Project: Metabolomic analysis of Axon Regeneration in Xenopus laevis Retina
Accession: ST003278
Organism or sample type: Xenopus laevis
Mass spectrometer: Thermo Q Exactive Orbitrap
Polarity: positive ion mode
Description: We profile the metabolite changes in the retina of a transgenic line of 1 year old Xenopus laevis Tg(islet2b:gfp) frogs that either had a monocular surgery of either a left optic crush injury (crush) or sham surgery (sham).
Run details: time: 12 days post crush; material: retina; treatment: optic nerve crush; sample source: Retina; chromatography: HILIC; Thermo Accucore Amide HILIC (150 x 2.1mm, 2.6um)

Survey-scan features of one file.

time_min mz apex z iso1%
0.67 69.0454 7.7e5 - -
0.67 305.1564 7.7e5 - -
0.67 115.1231 7.2e5 - -
0.67 620.4355 6.9e5 - -
0.67 349.1825 6.8e5 - -
0.67 698.4226 6.3e5 - -
0.67 654.3966 6.3e5 1 39
0.67 182.1901 6.2e5 - -
0.67 167.1541 5.8e5 - -
0.67 371.0914 5.8e5 - -
0.67 322.1348 5.8e5 - -
0.67 132.1018 5.4e5 - -
0.67 196.2056 5.3e5 - -
0.67 476.3055 5.3e5 - -
0.67 215.1250 5.2e5 - -
0.67 387.0864 5.1e5 - -
0.67 250.2008 5.1e5 - -
0.67 368.4241 5.0e5 - -
0.67 278.0666 4.8e5 - -
0.67 495.0895 4.8e5 - -
0.67 270.2786 4.7e5 - -
0.67 118.1227 4.6e5 - -
0.67 118.0863 4.5e5 - -
0.67 336.2736 4.5e5 - -
0.67 372.2584 4.3e5 - -
0.67 114.1278 4.1e5 - -
0.67 312.2889 4.1e5 - -
0.67 350.1660 3.9e5 - -
0.67 127.1229 3.7e5 - -
0.67 116.1071 3.7e5 - -
0.67 285.3274 3.6e5 - -
0.67 354.2842 3.6e5 - -
0.67 326.2529 3.5e5 - -
0.67 393.2086 3.5e5 - -
0.67 708.4879 3.3e5 - -
0.67 537.3386 3.2e5 - -
0.67 365.1564 3.0e5 - -
0.67 462.2970 2.6e5 - -
0.67 242.2837 2.6e5 - -
0.67 630.2670 2.3e5 - -
0.67 480.2890 2.3e5 - -
0.67 364.3412 2.3e5 - -
0.67 587.2732 2.2e5 - -
0.67 786.4741 2.2e5 - -
0.67 527.2732 2.2e5 - -
0.67 403.1925 2.1e5 - -
0.67 502.3725 2.1e5 - -
0.67 110.0715 2.1e5 - -
0.67 361.1456 2.1e5 - -
0.67 302.2837 2.0e5 - -
0.67 460.2754 2.0e5 - -
0.67 338.1660 2.0e5 - -
0.67 291.2158 1.9e5 - -
0.67 445.3344 1.9e5 - -
0.67 678.4771 1.8e5 - -
0.67 173.0782 1.6e5 - -
0.67 509.2862 1.5e5 - -
0.67 341.2655 1.5e5 - -
0.67 174.1850 1.4e5 - -
0.67 210.1332 1.3e5 - -
0.67 190.1070 1.3e5 - -
0.67 368.1764 1.3e5 - -
0.67 87.7041 1.3e5 - -
0.67 314.3239 1.3e5 - -
0.67 705.1338 1.1e5 - -
0.71 680.4788 1.0e6 - -
0.73 72.0813 2.1e5 - -
0.74 868.5267 3.1e5 - -
0.74 83.0553 1.4e5 - -
0.74 151.0962 1.0e5 - -
0.76 301.2155 1.3e6 1 18
0.80 97.0763 3.2e5 - -
0.80 612.3673 2.5e5 - -
0.80 269.2145 2.1e5 - -
0.80 74.0960 1.8e5 - -
0.80 496.4195 1.6e5 - -
0.80 421.0470 1.4e5 - -
0.80 132.0030 1.1e5 - -
0.80 266.1956 9.2e4 - -
0.81 327.0724 5.3e5 - -
0.83 344.2271 1.4e6 - -
0.83 113.1074 1.4e6 - -
0.83 360.3616 1.4e6 - -
0.83 286.3372 1.4e6 - -
0.83 79.9902 1.2e6 - -
0.83 273.1666 1.2e6 - -
0.83 256.1749 1.2e6 - -
0.83 305.1564 1.1e6 - -
0.83 217.1043 9.6e5 - -
0.83 277.0771 9.4e5 1 15
0.83 261.1303 9.4e5 - -
0.83 532.3832 9.4e5 - -
0.83 88.1125 9.3e5 - -
0.83 277.1135 9.3e5 - -
0.83 132.1018 9.0e5 - -
0.83 566.3443 8.5e5 - -
0.83 522.3182 7.9e5 1 28
0.83 349.1824 7.8e5 - -
0.83 346.3096 7.5e5 1 23
0.83 620.4355 6.7e5 - -
0.83 444.3309 6.7e5 - -
0.83 314.3046 6.4e5 1 20
0.83 478.2920 5.9e5 - -
0.83 233.2008 5.7e5 - -
0.83 393.2085 5.3e5 - -
0.83 331.2084 5.1e5 - -
0.83 326.2529 5.0e5 - -
0.83 371.0915 4.9e5 - -
0.83 698.4227 4.8e5 - -
0.83 318.2785 4.6e5 - -
0.83 167.1540 4.6e5 - -
0.83 127.1229 4.6e5 - -
0.83 365.1565 4.5e5 - -
0.83 493.3124 4.2e5 - -
0.83 296.2941 4.1e5 - -
0.83 449.3476 4.1e5 - -
0.83 348.3253 4.1e5 - -
0.83 449.2863 4.1e5 - -
0.83 409.1824 4.0e5 - -
0.83 527.2735 3.9e5 - -
0.83 483.2475 3.6e5 - -
0.83 537.3388 3.6e5 - -
0.83 321.1303 3.4e5 - -
0.83 270.2786 3.3e5 - -
0.83 366.2914 3.3e5 - -
0.83 587.2733 3.1e5 - -
0.83 437.2348 2.9e5 - -
0.83 553.3123 2.9e5 - -
0.83 631.2996 2.9e5 - -
0.83 338.2600 2.6e5 - -
0.83 453.2085 2.6e5 - -
0.83 338.1490 2.4e5 - -
0.83 277.1043 2.4e5 - -
0.83 564.3575 2.3e5 - -
0.83 675.3257 2.3e5 - -
0.83 571.2995 2.1e5 - -
0.83 172.1693 2.1e5 - -
0.83 330.3148 2.1e5 - -
0.83 428.3362 2.0e5 - -
0.83 355.1237 2.0e5 - -
0.83 391.1925 2.0e5 - -
0.83 481.2610 1.9e5 - -
0.83 285.3274 1.9e5 - -
0.83 752.5136 1.8e5 - -
0.83 214.2162 1.8e5 - -
0.83 378.1973 1.8e5 - -
0.83 536.3642 1.8e5 - -
0.83 272.2941 1.7e5 - -
0.83 374.3409 1.7e5 - -
0.83 700.4193 1.7e5 - -
0.83 472.3386 1.6e5 - -
0.83 144.1381 1.6e5 - -
0.83 496.0927 1.5e5 - -
0.83 479.0943 1.5e5 - -
0.83 685.3908 1.4e5 - -
0.83 91.0545 1.4e5 - -
0.83 230.2474 1.3e5 - -
0.83 312.3617 1.3e5 - -
0.83 293.1082 1.3e5 - -
0.83 101.1076 1.2e5 - -
0.83 254.1592 1.0e5 - -
0.83 307.0781 9.7e4 - -
0.85 708.5100 1.4e6 1 63
0.85 557.1783 1.2e6 1 37
0.85 388.2531 1.1e6 - -
0.85 251.1847 1.0e6 - -
0.85 576.4094 8.0e5 - -
0.85 447.3823 7.0e5 1 35
0.85 100.0872 5.7e5 - -
0.85 554.9044 5.6e5 - -
0.85 578.9044 5.4e5 - -
0.85 591.9364 5.2e5 - -
0.85 564.8886 4.5e5 - -
0.85 217.0773 4.3e5 - -
0.85 576.3308 4.1e5 1 54
0.85 271.2738 3.8e5 - -
0.85 475.3882 3.3e5 - -
0.85 199.0008 3.0e5 - -
0.85 197.0004 2.5e5 - -
0.85 537.8777 2.2e5 - -
0.85 540.8886 2.2e5 - -
0.85 941.5364 2.1e5 - -
0.85 571.9309 2.0e5 - -
0.85 568.9204 1.9e5 - -
0.85 595.9303 1.9e5 - -
0.85 240.0272 1.8e5 - -
0.85 390.2395 1.6e5 - -
0.85 557.9150 1.6e5 - -
0.85 665.4645 1.5e5 - -
0.85 597.8984 1.4e5 - -
0.85 550.8727 1.4e5 - -
0.85 87.7051 1.2e5 - -
0.85 200.9963 1.2e5 - -
0.85 141.1020 1.1e5 - -
0.85 608.3832 1.1e5 - -
0.85 436.2626 9.8e4 - -
0.90 634.9313 1.6e5 - -
0.92 551.8940 2.0e5 - -
0.92 620.9153 1.6e5 - -
0.92 610.9312 1.3e5 - -
0.94 398.2407 1.4e6 1 21
0.94 353.1446 1.2e6 - -
0.94 282.3150 1.2e6 - -
0.94 305.1565 1.1e6 - -
0.94 261.1304 9.8e5 - -
0.94 277.1136 9.1e5 - -
0.94 342.1012 8.4e5 - -
0.94 217.1043 7.9e5 - -
0.94 299.3132 7.7e5 - -
0.94 132.1019 7.3e5 - -
0.94 574.9099 7.2e5 1 28
0.94 144.9819 6.5e5 - -
0.94 349.1826 6.5e5 - -
0.94 301.0747 6.3e5 - -
0.94 346.3097 6.3e5 - -
0.94 220.0899 5.7e5 - -
0.94 279.0835 5.4e5 - -
0.94 443.3335 5.3e5 - -
0.94 119.1180 4.9e5 - -
0.94 312.2891 4.6e5 - -
0.94 414.2146 4.4e5 - -
0.94 415.3022 4.3e5 - -
0.94 493.3127 4.1e5 - -
0.94 365.1566 4.0e5 - -
0.94 319.1817 3.7e5 - -
0.94 273.1667 3.6e5 - -
0.94 560.8944 3.5e5 - -
0.94 318.2786 3.4e5 - -
0.94 146.9801 3.4e5 - -
0.94 487.3597 3.4e5 - -
0.94 256.2630 3.4e5 - -
0.94 473.3439 3.3e5 - -
0.94 459.3283 3.2e5 - -
0.94 158.1537 3.1e5 - -
0.94 449.2866 2.8e5 - -
0.94 385.2917 2.6e5 - -
0.94 597.3386 2.5e5 - -
0.94 421.2316 2.3e5 - -
0.94 593.9045 2.2e5 - -
0.94 577.9210 2.2e5 - -
0.94 405.2603 1.9e5 - -
0.94 581.3649 1.8e5 - -
0.94 155.1541 1.8e5 - -
0.94 457.2762 1.5e5 - -
0.94 423.3229 1.1e5 - -
1.01 548.2994 4.2e5 - -
1.01 449.3728 3.3e5 - -
1.01 205.0841 2.6e5 - -
1.01 181.0617 2.4e5 - -
1.02 663.4516 1.1e5 - -
1.02 221.1103 1.1e5 - -
1.04 680.4790 1.5e6 - -
1.04 302.2189 9.6e5 - -
1.04 284.2128 7.7e5 1 22
1.04 381.2991 7.3e5 - -
1.04 447.3572 6.1e5 1 34
1.04 867.5240 5.9e5 1 77
1.04 84.0579 5.1e5 - -
1.04 467.3260 4.4e5 1 24
1.04 419.3260 3.6e5 - -
1.04 208.0782 3.0e5 - -
1.04 495.3569 2.8e5 - -
1.04 181.0618 2.8e5 - -
1.04 277.1001 2.3e5 - -
1.04 416.2764 2.1e5 - -
1.04 482.2891 2.1e5 - -
1.04 521.3729 2.0e5 - -
1.04 135.0803 1.9e5 - -
1.04 308.2789 1.7e5 - -
1.04 422.3454 1.6e5 - -
1.04 497.3726 1.5e5 - -
1.04 265.1793 1.3e5 - -
1.04 523.3884 1.2e5 - -
1.04 220.0981 1.1e5 - -
1.04 699.5371 1.0e5 - -
1.06 367.1038 6.3e5 - -
1.06 317.2105 3.4e5 - -
1.06 527.4338 3.2e5 - -
1.06 682.4856 1.9e5 - -
1.06 395.2920 1.7e5 - -
1.06 530.3467 1.7e5 - -
1.06 311.2210 1.7e5 - -
1.06 446.2527 1.5e5 - -
1.06 395.3147 1.4e5 - -
1.06 354.2712 1.2e5 - -
1.06 580.3307 1.2e5 - -
1.06 438.3206 1.2e5 - -
1.06 222.0773 9.4e4 - -
1.09 269.1102 2.2e5 - -
1.13 181.0428 1.5e6 - -
1.13 410.3469 1.5e6 1 23
1.13 482.4043 1.5e6 1 25
1.13 208.1177 1.4e6 - -
1.13 221.0740 1.4e6 - -
1.13 437.1928 1.3e6 1 28
1.13 454.3730 1.3e6 1 20
1.13 277.0772 1.2e6 - -
1.13 424.3624 1.1e6 1 27
1.13 468.3888 1.1e6 1 24
1.13 380.3363 1.1e6 1 22
1.13 164.0397 1.1e6 - -
1.13 337.1458 1.1e6 - -
1.13 440.3575 1.1e6 1 19
1.13 366.3208 1.0e6 1 20
1.13 79.9903 1.0e6 - -
1.13 328.1108 1.0e6 1 20
1.13 148.0966 9.5e5 - -
1.13 206.1020 9.5e5 - -
1.13 396.3313 9.4e5 - -
1.13 498.3991 9.2e5 1 35
1.13 512.4150 9.1e5 1 22
1.13 526.4304 9.1e5 - -
1.13 681.4825 9.0e5 - -
1.13 400.2533 8.6e5 - -
1.13 444.3077 8.4e5 1 45
1.13 396.2738 8.4e5 1 24
1.13 282.3151 8.2e5 - -
1.13 277.1136 7.9e5 - -
1.13 305.1565 7.8e5 - -
1.13 452.3211 7.4e5 - -
1.13 350.3258 7.3e5 - -
1.13 352.3051 7.2e5 - -
1.13 570.4565 7.0e5 1 32
1.13 88.1126 7.0e5 - -
1.13 473.2639 7.0e5 1 31
1.13 295.0877 6.9e5 - -
1.13 484.3834 6.9e5 - -
1.13 346.3098 6.8e5 - -
1.13 299.2000 6.7e5 - -
1.13 206.0786 6.6e5 - -
1.13 542.4252 6.5e5 1 29
1.13 233.2009 6.5e5 - -
1.13 376.2585 6.3e5 1 30
1.13 620.4357 6.2e5 - -
1.13 245.1103 6.2e5 - -
1.13 493.3417 6.2e5 1 32
1.13 434.2439 6.2e5 - -
1.13 353.2679 6.2e5 - -
1.13 282.1332 6.1e5 - -
1.13 460.2532 6.0e5 - -
1.13 252.1437 6.0e5 - -
1.13 614.4829 6.0e5 1 29
1.13 336.3101 5.8e5 - -
1.13 166.0860 5.7e5 - -
1.13 443.3337 5.7e5 - -
1.13 389.2657 5.7e5 - -
1.13 318.2786 5.6e5 - -
1.13 132.1019 5.6e5 - -
1.13 322.2945 5.5e5 - -
1.13 279.0843 5.5e5 - -
1.13 556.4411 5.5e5 1 36
1.13 415.3023 5.5e5 - -
1.13 528.4099 5.4e5 1 28
1.13 206.0762 5.3e5 - -
1.13 558.1820 5.2e5 - -
1.13 408.3677 5.2e5 - -
1.13 400.3050 5.2e5 - -
1.13 220.1177 4.8e5 - -
1.13 118.0864 4.7e5 - -
1.13 698.5343 4.6e5 - -
1.13 312.2891 4.6e5 - -
1.13 149.0708 4.5e5 - -
1.13 459.3283 4.4e5 - -
1.13 295.1007 4.3e5 - -
1.13 586.4514 4.2e5 - -
1.13 163.1115 4.2e5 - -
1.13 469.3416 4.2e5 - -
1.13 664.4621 4.2e5 1 41
1.13 487.3598 4.2e5 - -
1.13 399.3074 4.2e5 - -
1.13 383.2786 4.2e5 - -
1.13 190.1071 4.1e5 - -
1.13 448.2837 4.0e5 - -
1.13 600.4670 4.0e5 - -
1.13 134.0730 3.9e5 - -
1.13 603.3219 3.9e5 - -
1.13 422.3831 3.8e5 - -
1.13 305.1677 3.8e5 - -
1.13 320.2942 3.7e5 - -
1.13 99.0557 3.7e5 - -
1.13 283.2051 3.7e5 - -
1.13 348.3255 3.6e5 - -
1.13 572.4359 3.6e5 - -
1.13 158.1538 3.6e5 - -
1.13 414.2146 3.6e5 - -
1.13 612.3010 3.6e5 - -
1.13 368.1421 3.5e5 - -
1.13 531.3859 3.5e5 - -
1.13 630.4776 3.5e5 - -
1.13 296.2941 3.4e5 - -
1.13 371.0916 3.4e5 - -
1.13 106.0865 3.4e5 - -
1.13 159.1126 3.3e5 - -
1.13 466.4095 3.3e5 - -
1.13 209.0740 3.3e5 - -
1.13 429.3179 3.3e5 - -
1.13 276.1846 3.2e5 - -
1.13 473.3440 3.2e5 - -
1.13 346.2733 3.2e5 - -
1.13 452.3938 3.1e5 - -
